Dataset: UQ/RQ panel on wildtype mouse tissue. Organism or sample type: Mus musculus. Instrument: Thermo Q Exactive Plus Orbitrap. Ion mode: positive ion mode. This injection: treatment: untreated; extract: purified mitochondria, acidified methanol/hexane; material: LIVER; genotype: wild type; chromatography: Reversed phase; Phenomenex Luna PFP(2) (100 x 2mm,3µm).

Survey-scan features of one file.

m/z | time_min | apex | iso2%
968.7 | 4.21 | 1.8e4 | -
793.6 | 4.22 | 8.2e4 | 26
694.0 | 4.22 | 5.3e4 | -
910.7 | 4.22 | 2.7e4 | -
738.5 | 4.22 | 2.4e4 | -
815.6 | 4.22 | 2.4e4 | -
861.6 | 4.22 | 1.4e4 | -
764.6 | 4.23 | 1.0e5 | -
619.5 | 4.23 | 8.4e4 | -
678.0 | 4.23 | 8.2e4 | -
736.0 | 4.23 | 7.9e4 | -
649.0 | 4.23 | 6.7e4 | -
794.1 | 4.23 | 6.4e4 | -
834.6 | 4.23 | 6.3e4 | -
620.0 | 4.23 | 6.3e4 | -
693.5 | 4.23 | 6.1e4 | -
880.6 | 4.23 | 4.9e4 | -
640.5 | 4.23 | 4.9e4 | -
728.6 | 4.23 | 4.9e4 | -
686.4 | 4.23 | 4.4e4 | -
687.5 | 4.23 | 3.8e4 | -
796.6 | 4.23 | 3.1e4 | -
757.6 | 4.23 | 2.9e4 | -
712.6 | 4.23 | 2.5e4 | -
854.6 | 4.23 | 2.2e4 | -
813.6 | 4.23 | 2.0e4 | -
631.6 | 4.23 | 1.9e4 | -
853.2 | 4.23 | 1.7e4 | -
950.6 | 4.23 | 1.7e4 | -
940.5 | 4.23 | 1.6e4 | -
861.5 | 4.23 | 1.5e4 | -
736.5 | 4.24 | 8.1e4 | -
765.1 | 4.24 | 7.8e4 | -
822.6 | 4.24 | 6.4e4 | -
652.4 | 4.24 | 6.0e4 | -
851.6 | 4.24 | 5.5e4 | -
612.6 | 4.24 | 5.2e4 | -
823.1 | 4.24 | 5.0e4 | -
742.6 | 4.24 | 4.4e4 | -
692.5 | 4.24 | 4.3e4 | -
627.5 | 4.24 | 4.2e4 | -
659.5 | 4.24 | 4.0e4 | -
879.3 | 4.24 | 4.0e4 | -
675.5 | 4.24 | 3.9e4 | -
729.6 | 4.24 | 3.8e4 | -
622.5 | 4.24 | 3.4e4 | -
881.3 | 4.24 | 3.0e4 | -
781.6 | 4.24 | 3.0e4 | -
775.6 | 4.24 | 3.0e4 | -
792.6 | 4.24 | 2.4e4 | -
637.4 | 4.24 | 2.4e4 | -
881.1 | 4.24 | 2.3e4 | -
653.3 | 4.24 | 1.9e4 | -
722.0 | 4.24 | 1.9e4 | -
825.6 | 4.24 | 1.8e4 | -
693.0 | 4.24 | 1.7e4 | -
852.3 | 4.24 | 1.7e4 | -
668.2 | 4.24 | 1.4e4 | -
749.6 | 4.25 | 7.8e4 | -
809.6 | 4.25 | 5.5e4 | -
674.5 | 4.25 | 5.5e4 | -
772.6 | 4.25 | 4.3e4 | -
840.7 | 4.25 | 3.7e4 | -
923.7 | 4.25 | 2.5e4 | -
651.5 | 4.25 | 2.0e4 | -
623.5 | 4.25 | 1.6e4 | -
964.6 | 4.26 | 4.3e4 | -
623.4 | 4.26 | 4.3e4 | -
694.6 | 4.26 | 3.4e4 | -
852.1 | 4.26 | 3.1e4 | -
733.5 | 4.26 | 3.1e4 | -
640.5 | 4.27 | 4.5e4 | -
663.0 | 4.27 | 3.6e4 | -
787.6 | 4.27 | 3.5e4 | -
766.1 | 4.27 | 1.9e4 | -
871.7 | 4.27 | 1.6e4 | -
617.5 | 4.28 | 3.6e4 | -
660.5 | 4.28 | 3.1e4 | -
880.3 | 4.28 | 1.6e4 | -
910.2 | 4.28 | 1.5e4 | -
688.5 | 4.29 | 7.6e4 | -
684.5 | 4.29 | 6.6e4 | -
909.7 | 4.29 | 5.0e4 | -
631.5 | 4.29 | 4.8e4 | -
645.5 | 4.29 | 4.4e4 | -
612.6 | 4.29 | 4.4e4 | -
624.5 | 4.29 | 3.5e4 | -
967.6 | 4.29 | 2.9e4 | -
727.6 | 4.29 | 2.4e4 | -
605.0 | 4.29 | 2.2e4 | -
983.6 | 4.29 | 2.0e4 | -
882.3 | 4.29 | 1.3e4 | -
746.6 | 4.30 | 4.1e4 | -
796.6 | 4.30 | 3.5e4 | -
810.6 | 4.30 | 3.4e4 | -
938.7 | 4.30 | 3.3e4 | -
818.6 | 4.30 | 2.9e4 | -
770.6 | 4.30 | 2.9e4 | -
841.7 | 4.30 | 2.7e4 | -
839.6 | 4.30 | 2.6e4 | -
